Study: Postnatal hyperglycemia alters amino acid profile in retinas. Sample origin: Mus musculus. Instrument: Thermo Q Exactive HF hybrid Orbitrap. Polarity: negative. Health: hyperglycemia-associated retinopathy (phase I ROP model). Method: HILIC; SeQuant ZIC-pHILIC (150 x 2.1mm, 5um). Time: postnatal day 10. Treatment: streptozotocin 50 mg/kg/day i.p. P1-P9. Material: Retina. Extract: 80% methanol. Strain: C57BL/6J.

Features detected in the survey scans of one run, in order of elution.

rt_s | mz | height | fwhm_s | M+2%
1105 | 272.921 | 1.8e4 | 112 | -
1108 | 323.146 | 2.5e4 | 26 | -
1109 | 194.939 | 2.4e4 | 11 | -
1109 | 330.880 | 1.7e4 | 105 | -
1113 | 262.907 | 5.3e4 | 108 | -
1113 | 294.903 | 4.7e4 | 108 | -
1113 | 328.879 | 3.5e4 | 105 | -
1115 | 112.936 | 1.8e4 | 18 | -
1116 | 154.946 | 7.9e4 | 10 | -
1116 | 91.039 | 1.9e4 | 25 | -
1116 | 280.873 | 1.9e4 | 105 | -
1116 | 264.899 | 1.6e4 | 109 | -
1116 | 346.845 | 1.6e4 | 103 | -
1117 | 400.868 | 1.8e4 | 76 | -
1120 | 268.924 | 2.3e4 | 108 | -
1120 | 370.873 | 1.5e4 | 103 | -
1120 | 244.905 | 1.5e4 | 114 | -
1122 | 94.996 | 2.5e4 | 12 | -
1122 | 180.957 | 2.1e4 | 112 | -
1124 | 222.914 | 8.4e4 | 111 | -
1124 | 93.018 | 4.1e4 | 18 | -
1124 | 334.896 | 3.6e4 | 107 | -
1124 | 156.954 | 1.6e4 | 78 | -
1126 | 107.035 | 4.4e4 | 27 | -
1126 | 196.935 | 2.1e4 | 109 | -
1127 | 194.939 | 2.4e4 | 7 | -
1131 | 94.963 | 2.6e4 | 21 | -
1133 | 232.924 | 6.9e4 | 120 | -
1133 | 91.038 | 1.7e4 | 11 | -
1134 | 94.996 | 2.9e4 | 18 | -
1134 | 194.939 | 2.3e4 | 10 | -
1137 | 93.018 | 4.3e4 | 11 | -
1138 | 154.946 | 8.7e4 | 61 | -
1138 | 96.976 | 8.6e4 | 442 | -
1138 | 92.024 | 3.7e4 | 116 | -
1138 | 94.996 | 2.4e4 | 6 | -
1141 | 391.002 | 1.7e4 | 43 | -
1143 | 91.039 | 1.7e4 | 10 | -
1144 | 327.031 | 2.0e4 | 34 | -
1147 | 241.086 | 2.2e4 | 31 | -
1147 | 170.996 | 2.1e4 | 270 | -
1148 | 251.062 | 5.8e4 | 25 | -
1148 | 230.075 | 3.7e4 | 36 | -
1148 | 98.966 | 2.1e4 | 52 | -
1149 | 319.063 | 1.4e5 | 26 | 8
1149 | 313.185 | 8.8e4 | 27 | -
1149 | 291.055 | 6.3e4 | 27 | -
1149 | 237.124 | 5.0e4 | 261 | -
1149 | 93.018 | 4.4e4 | 8 | -
1149 | 357.027 | 4.3e4 | 34 | -
1149 | 287.039 | 3.3e4 | 30 | -
1149 | 154.061 | 3.1e4 | 44 | -
1149 | 94.962 | 2.8e4 | 23 | -
1149 | 397.019 | 1.8e4 | 36 | -
1149 | 91.005 | 1.7e4 | 9 | -
1149 | 419.150 | 1.7e4 | 19 | -
1151 | 169.097 | 4.7e4 | 52 | -
1151 | 219.066 | 4.2e4 | 27 | -
1152 | 229.080 | 7.9e4 | 29 | -
1152 | 146.094 | 2.0e4 | 17 | -
1152 | 287.029 | 1.7e4 | 29 | -
1153 | 265.057 | 6.4e4 | 27 | -
1153 | 91.036 | 1.9e4 | 16 | -
1155 | 260.873 | 3.6e4 | 24 | -
1155 | 285.038 | 3.0e4 | 31 | -
1156 | 107.035 | 4.6e4 | 8 | -
1156 | 109.039 | 3.3e4 | 11 | -
1156 | 145.066 | 2.1e4 | 11 | -
1160 | 194.939 | 2.0e4 | 11 | -
1160 | 351.010 | 1.8e4 | 41 | -
1161 | 118.917 | 3.5e4 | 23 | -
1161 | 486.945 | 1.7e4 | 14 | -
1163 | 158.924 | 5.2e4 | 20 | -
1166 | 340.840 | 4.4e4 | 16 | -
1167 | 94.963 | 2.8e4 | 23 | -
1168 | 94.996 | 2.7e4 | 12 | -
1168 | 194.939 | 2.1e4 | 10 | -
1168 | 362.822 | 1.8e4 | 18 | -
1172 | 98.966 | 1.8e4 | 14 | -
1182 | 264.908 | 2.7e4 | 43 | -
1182 | 268.924 | 2.3e4 | 37 | -
1184 | 334.896 | 3.1e4 | 33 | -
1184 | 91.039 | 2.1e4 | 82 | -
1186 | 224.915 | 5.5e4 | 44 | -
1186 | 328.879 | 3.5e4 | 35 | -
1186 | 194.939 | 2.1e4 | 18 | -
1188 | 398.824 | 2.8e4 | 18 | -
1188 | 192.919 | 2.2e4 | 206 | -
1196 | 194.939 | 1.9e4 | 8 | -
1197 | 106.040 | 6.9e4 | 7 | -
1197 | 91.037 | 1.8e4 | 21 | -
1199 | 174.954 | 4.8e4 | 332 | -
1199 | 93.018 | 4.3e4 | 9 | -
1199 | 94.996 | 2.9e4 | 23 | -
1200 | 173.957 | 7.9e4 | 334 | -
1202 | 92.024 | 3.0e4 | 11 | -
1202 | 91.036 | 1.6e4 | 23 | -
1203 | 174.100 | 2.2e4 | 11 | -
1203 | 98.966 | 1.9e4 | 16 | -
1203 | 400.998 | 1.5e4 | 36 | -
1207 | 235.078 | 1.2e5 | 32 | -
1207 | 301.050 | 7.6e4 | 32 | -
1207 | 271.081 | 2.3e4 | 25 | -
1207 | 156.077 | 2.2e4 | 20 | -
1207 | 173.063 | 2.0e4 | 8 | -
1208 | 279.068 | 3.9e4 | 32 | -
1208 | 293.063 | 3.2e4 | 29 | -
1208 | 229.061 | 3.1e4 | 28 | -
1208 | 91.005 | 1.8e4 | 27 | -
1210 | 369.198 | 7.3e4 | 19 | -
1210 | 114.935 | 5.1e4 | 173 | -
1210 | 347.216 | 3.2e4 | 19 | -
1210 | 379.206 | 2.6e4 | 20 | -
1210 | 407.015 | 1.6e4 | 35 | -
1211 | 257.086 | 5.1e4 | 27 | -
1211 | 178.059 | 4.8e4 | 27 | -
1211 | 258.082 | 3.5e4 | 20 | -
1211 | 182.108 | 2.7e4 | 24 | -
1211 | 341.043 | 2.3e4 | 38 | -
1212 | 92.024 | 3.4e4 | 39 | -
1212 | 174.100 | 3.2e4 | 17 | -
1212 | 391.180 | 3.0e4 | 21 | -
1212 | 94.963 | 2.9e4 | 16 | -
1212 | 295.033 | 2.6e4 | 29 | -
1212 | 98.966 | 2.0e4 | 78 | -
1212 | 293.054 | 1.8e4 | 27 | -
1213 | 154.946 | 9.3e4 | 42 | -
1213 | 205.094 | 5.9e4 | 27 | -
1213 | 93.018 | 4.6e4 | 12 | -
1213 | 315.045 | 2.6e4 | 29 | -
1213 | 245.087 | 2.4e4 | 31 | -
1213 | 91.005 | 1.8e4 | 19 | -
1215 | 106.040 | 8.1e4 | 8 | -
1215 | 138.092 | 3.4e4 | 25 | -
1215 | 335.026 | 2.4e4 | 35 | -
1215 | 107.035 | 1.9e4 | 11 | -
1215 | 196.089 | 1.8e4 | 28 | -
1215 | 385.033 | 1.6e4 | 35 | -
1216 | 311.059 | 1.6e4 | 33 | -
1219 | 93.018 | 4.3e4 | 7 | -
1221 | 74.993 | 1.8e4 | 420 | -
1221 | 194.939 | 1.7e4 | 8 | -
1227 | 94.996 | 2.8e4 | 31 | -
1228 | 146.965 | 1.3e5 | 237 | -
1231 | 93.018 | 4.5e4 | 22 | -
1234 | 154.946 | 7.1e4 | 114 | -
1234 | 118.917 | 2.9e4 | 41 | -
1234 | 313.931 | 2.5e4 | 104 | -
1237 | 187.119 | 4.6e4 | 26 | -
1237 | 194.939 | 2.5e4 | 8 | -
1239 | 106.040 | 5.4e4 | 5 | -
1246 | 92.024 | 2.9e4 | 6 | -
1248 | 93.018 | 4.7e4 | 24 | -
1248 | 94.963 | 2.6e4 | 18 | -
1248 | 194.939 | 2.3e4 | 14 | -
1248 | 91.039 | 2.0e4 | 26 | -
1249 | 80.964 | 5.5e4 | 165 | -
1249 | 94.997 | 2.2e4 | 13 | -
1256 | 91.036 | 1.8e4 | 28 | -
1257 | 94.996 | 2.6e4 | 26 | -
1257 | 194.939 | 2.4e4 | 13 | -
1259 | 180.957 | 2.2e4 | 192 | -
1261 | 106.040 | 3.8e4 | 7 | -
1261 | 92.024 | 3.0e4 | 35 | -
1268 | 194.939 | 2.2e4 | 8 | -
1274 | 93.018 | 4.8e4 | 10 | -
1275 | 134.960 | 1.7e4 | 452 | -
1281 | 91.039 | 2.1e4 | 40 | -
1281 | 91.005 | 1.8e4 | 29 | -
1285 | 93.018 | 4.5e4 | 10 | -
1295 | 147.029 | 1.6e4 | 140 | -
1311 | 94.962 | 2.4e4 | 11 | -
1313 | 91.005 | 1.8e4 | 8 | -
1315 | 94.996 | 2.4e4 | 13 | -
1318 | 222.914 | 1.0e5 | 217 | -
1318 | 224.906 | 3.3e4 | 220 | -
1320 | 196.935 | 2.9e4 | 181 | -
1320 | 406.902 | 2.5e4 | 201 | -
1325 | 94.996 | 2.5e4 | 25 | -
1326 | 328.925 | 2.9e4 | 183 | -
1328 | 93.018 | 4.6e4 | 17 | -
1328 | 172.969 | 3.8e4 | 224 | -
1328 | 91.039 | 2.0e4 | 24 | -
1332 | 91.036 | 1.8e4 | 14 | -
1335 | 246.929 | 1.7e4 | 216 | -
1336 | 94.963 | 2.5e4 | 17 | -
1339 | 93.018 | 4.6e4 | 12 | -
1339 | 254.919 | 3.0e4 | 170 | -
1342 | 354.879 | 1.6e4 | 138 | -
1344 | 250.947 | 3.0e4 | 176 | -
1344 | 94.996 | 2.5e4 | 12 | -
1346 | 106.040 | 4.2e4 | 8 | -
1346 | 314.885 | 1.8e4 | 156 | -
1347 | 93.018 | 4.5e4 | 12 | -
1356 | 264.908 | 2.9e4 | 221 | -
1357 | 93.018 | 4.5e4 | 17 | -
1357 | 94.996 | 2.5e4 | 18 | -
1361 | 92.024 | 3.1e4 | 115 | -
1364 | 91.039 | 1.9e4 | 25 | -
1365 | 91.005 | 1.9e4 | 22 | -
1365 | 194.939 | 1.8e4 | 35 | -
1375 | 93.018 | 4.3e4 | 11 | -
1375 | 194.951 | 2.3e4 | 178 | -
1375 | 91.036 | 2.0e4 | 44 | -
1376 | 94.996 | 2.5e4 | 6 | -
1379 | 262.907 | 7.0e4 | 220 | -
1379 | 264.899 | 2.2e4 | 216 | -
1379 | 235.904 | 1.5e4 | 184 | -
1380 | 91.005 | 1.7e4 | 19 | -
1382 | 93.018 | 4.8e4 | 24 | -
1382 | 94.996 | 2.2e4 | 7 | -
1387 | 328.879 | 6.0e4 | 214 | -
1387 | 288.886 | 2.2e4 | 144 | -
1390 | 96.959 | 1.3e5 | 42 | -
1391 | 114.935 | 4.1e4 | 25 | -
1397 | 394.851 | 3.6e4 | 105 | -
1404 | 91.039 | 2.2e4 | 47 | -
1407 | 94.962 | 2.3e4 | 8 | -
1408 | 91.005 | 1.9e4 | 14 | -
1415 | 94.996 | 2.3e4 | 24 | -
1415 | 157.908 | 2.1e4 | 28 | -
1415 | 91.037 | 1.8e4 | 21 | -
1415 | 355.878 | 1.5e4 | 32 | -
1416 | 160.909 | 3.4e4 | 29 | -
1416 | 158.908 | 3.3e4 | 29 | -
1419 | 156.907 | 1.2e5 | 26 | -
1421 | 200.897 | 1.6e4 | 25 | -
1425 | 114.935 | 4.2e4 | 26 | -
1426 | 94.963 | 2.3e4 | 36 | -
1426 | 91.005 | 1.9e4 | 15 | -
1429 | 93.018 | 4.8e4 | 29 | -
1430 | 92.024 | 3.1e4 | 36 | -
1430 | 244.905 | 2.1e4 | 219 | -
1432 | 238.912 | 2.5e4 | 64 | -
1436 | 434.843 | 2.7e4 | 82 | -
1436 | 258.909 | 2.5e4 | 57 | -
1436 | 310.877 | 1.9e4 | 84 | -
1436 | 114.950 | 1.9e4 | 371 | -
1437 | 94.996 | 2.3e4 | 11 | -
1437 | 370.872 | 2.0e4 | 86 | -
1437 | 416.842 | 1.7e4 | 64 | -
1438 | 344.877 | 5.8e4 | 64 | -
1438 | 93.018 | 4.7e4 | 12 | -
1438 | 436.844 | 1.8e4 | 73 | -
1441 | 500.815 | 1.9e4 | 72 | -
1441 | 350.870 | 1.7e4 | 55 | -
1441 | 355.872 | 1.6e4 | 34 | -
1443 | 373.884 | 1.7e4 | 24 | -
1444 | 291.895 | 6.9e4 | 64 | -
1444 | 364.873 | 6.5e4 | 29 | -
1444 | 417.855 | 3.8e4 | 30 | -
1444 | 556.806 | 1.7e4 | 22 | -
1444 | 384.876 | 1.5e4 | 26 | -
1445 | 397.859 | 4.6e4 | 37 | -
1445 | 311.891 | 4.6e4 | 64 | -
1445 | 450.841 | 3.4e4 | 30 | -
1445 | 376.865 | 2.1e4 | 29 | -
1445 | 353.888 | 1.9e4 | 29 | -
1445 | 385.865 | 1.7e4 | 29 | -
1445 | 408.854 | 1.6e4 | 25 | -
1447 | 94.996 | 2.1e4 | 28 | -
1447 | 503.824 | 2.0e4 | 31 | -
1447 | 406.870 | 1.7e4 | 47 | -
1448 | 91.039 | 2.5e4 | 14 | -
1450 | 609.788 | 1.9e4 | 15 | -
1451 | 364.879 | 1.8e4 | 18 | -
1452 | 107.933 | 6.8e4 | 703 | -
1452 | 91.005 | 2.2e4 | 44 | -
1458 | 101.002 | 9.0e4 | 7 | -
1460 | 100.966 | 1.4e5 | 17 | -
1460 | 91.039 | 3.3e4 | 120 | -
1460 | 101.023 | 2.1e4 | 25 | -
1461 | 101.980 | 5.2e4 | 70 | -
1461 | 431.868 | 4.7e4 | 41 | -
1461 | 401.369 | 4.4e4 | 42 | -
1463 | 718.761 | 1.3e5 | 37 | -
1463 | 526.828 | 4.4e4 | 35 | -
1463 | 91.036 | 2.4e4 | 41 | -
1463 | 135.030 | 1.8e4 | 12 | -
1464 | 665.779 | 7.8e4 | 38 | -
1464 | 685.775 | 6.8e4 | 37 | -
1464 | 738.757 | 5.6e4 | 35 | -
1464 | 93.018 | 5.6e4 | 33 | -
1464 | 789.404 | 3.7e4 | 21 | -
1464 | 537.832 | 1.8e4 | 41 | -
1465 | 144.943 | 3.8e4 | 29 | -
1465 | 666.281 | 1.7e4 | 38 | -
1467 | 160.964 | 1.7e4 | 41 | -
1467 | 966.011 | 1.6e4 | 20 | -
1468 | 100.000 | 1.0e5 | 12 | -
1468 | 228.995 | 4.4e4 | 18 | -
1468 | 185.013 | 2.6e4 | 18 | -
1468 | 79.998 | 1.8e4 | 28 | -
1468 | 641.824 | 1.6e4 | 22 | -
1469 | 106.040 | 6.0e4 | 8 | -
1469 | 873.377 | 2.2e4 | 21 | -
1469 | 135.030 | 2.1e4 | 29 | -
1469 | 94.996 | 1.9e4 | 20 | -
1469 | 683.774 | 1.8e4 | 21 | -
1469 | 633.295 | 1.6e4 | 28 | -
1471 | 164.963 | 1.1e5 | 22 | -
1471 | 930.691 | 7.5e4 | 35 | -
1471 | 732.092 | 3.2e4 | 31 | -
1471 | 568.833 | 3.1e4 | 40 | -
1471 | 860.047 | 2.7e4 | 30 | -
1471 | 158.933 | 2.6e4 | 32 | -
1471 | 515.850 | 2.4e4 | 37 | -
1471 | 91.005 | 2.3e4 | 41 | -
1471 | 557.841 | 2.3e4 | 37 | -
1471 | 84.989 | 2.2e4 | 34 | -
1471 | 82.974 | 1.9e4 | 17 | -
1471 | 292.908 | 1.8e4 | 21 | -
1471 | 150.961 | 1.7e4 | 25 | -
1472 | 546.825 | 1.0e5 | 40 | -
1472 | 389.877 | 7.9e4 | 42 | -
1472 | 462.868 | 6.7e4 | 18 | -
1472 | 146.978 | 6.3e4 | 34 | -
1472 | 683.439 | 5.5e4 | 23 | -
1472 | 791.739 | 5.0e4 | 31 | -
1472 | 368.383 | 4.8e4 | 44 | -
1472 | 348.387 | 4.5e4 | 45 | -
1472 | 453.850 | 4.5e4 | 42 | -
1472 | 579.811 | 4.3e4 | 38 | -
1472 | 473.859 | 3.5e4 | 37 | -
1472 | 420.877 | 3.4e4 | 25 | -
1472 | 266.929 | 2.9e4 | 25 | -
1472 | 590.815 | 2.8e4 | 34 | -
1472 | 546.850 | 2.7e4 | 24 | -
1472 | 696.771 | 2.7e4 | 9 | -
1472 | 579.824 | 2.3e4 | 21 | -
1472 | 178.974 | 2.0e4 | 8 | -
1472 | 224.906 | 1.9e4 | 24 | -
1472 | 451.877 | 1.9e4 | 39 | -
1472 | 719.263 | 1.8e4 | 21 | -
1472 | 950.687 | 1.8e4 | 29 | -
1472 | 707.771 | 1.8e4 | 21 | -
1473 | 202.952 | 1.3e5 | 21 | -
1473 | 200.956 | 5.2e4 | 31 | -
1473 | 134.972 | 4.0e4 | 29 | -
1473 | 897.704 | 3.6e4 | 28 | -
1473 | 754.083 | 3.5e4 | 17 | -
1473 | 767.413 | 3.2e4 | 30 | -
1473 | 409.886 | 2.6e4 | 8 | -
1473 | 524.868 | 2.6e4 | 13 | -
1473 | 674.797 | 2.4e4 | 8 | -
1473 | 838.391 | 2.4e4 | 8 | -
1473 | 621.814 | 2.3e4 | 22 | -
1473 | 190.954 | 2.3e4 | 17 | -
1473 | 895.369 | 2.3e4 | 23 | -
1473 | 143.990 | 2.2e4 | 25 | -
1473 | 772.245 | 2.2e4 | 16 | -
1473 | 480.853 | 1.9e4 | 20 | -
1473 | 686.277 | 1.9e4 | 9 | -
1473 | 196.935 | 1.9e4 | 28 | -
1473 | 418.904 | 1.8e4 | 18 | -
1473 | 394.850 | 1.7e4 | 16 | -
1473 | 601.806 | 1.7e4 | 26 | -
1473 | 732.427 | 1.7e4 | 14 | -
1475 | 100.000 | 1.3e5 | 14 | -
1475 | 162.922 | 1.1e5 | 24 | -
1475 | 632.793 | 7.2e4 | 34 | -
1475 | 771.744 | 5.5e4 | 33 | -
1475 | 166.918 | 4.7e4 | 25 | -
1475 | 325.903 | 3.9e4 | 28 | -
1475 | 92.024 | 3.8e4 | 66 | -
1475 | 158.943 | 3.1e4 | 34 | -
1475 | 877.708 | 3.0e4 | 31 | -
1475 | 632.806 | 2.0e4 | 7 | -
1475 | 746.756 | 1.8e4 | 18 | -
1475 | 886.726 | 1.6e4 | 13 | -
1476 | 163.962 | 1.2e5 | 18 | -
1476 | 162.996 | 1.0e5 | 11 | -
1476 | 145.978 | 9.6e4 | 32 | -
1476 | 314.900 | 8.2e4 | 40 | -
1476 | 559.814 | 7.9e4 | 40 | -
1476 | 228.993 | 5.5e4 | 14 | -
1476 | 188.985 | 5.4e4 | 17 | -
1476 | 122.991 | 5.1e4 | 18 | -
1476 | 166.995 | 4.8e4 | 18 | -
1476 | 145.005 | 4.7e4 | 25 | -
1476 | 122.942 | 4.2e4 | 29 | -
1476 | 188.892 | 4.1e4 | 25 | -
1476 | 228.870 | 4.1e4 | 26 | -
1476 | 526.841 | 3.5e4 | 30 | -
1476 | 185.012 | 3.2e4 | 18 | -
1476 | 80.023 | 2.2e4 | 24 | -
1476 | 758.753 | 1.8e4 | 16 | -
1476 | 274.925 | 1.7e4 | 24 | -
1476 | 163.072 | 1.5e4 | 20 | -
1477 | 186.971 | 5.4e4 | 26 | -
1477 | 188.986 | 3.9e4 | 18 | -
1477 | 122.992 | 3.9e4 | 17 | -
1477 | 654.788 | 3.6e4 | 34 | -
1477 | 802.738 | 3.1e4 | 30 | -
1477 | 908.706 | 2.5e4 | 38 | -
1477 | 118.917 | 1.9e4 | 12 | -
1477 | 767.748 | 1.6e4 | 16 | -
1479 | 100.965 | 1.1e5 | 14 | -
1479 | 134.984 | 2.7e4 | 44 | -
1479 | 222.863 | 2.3e4 | 32 | -
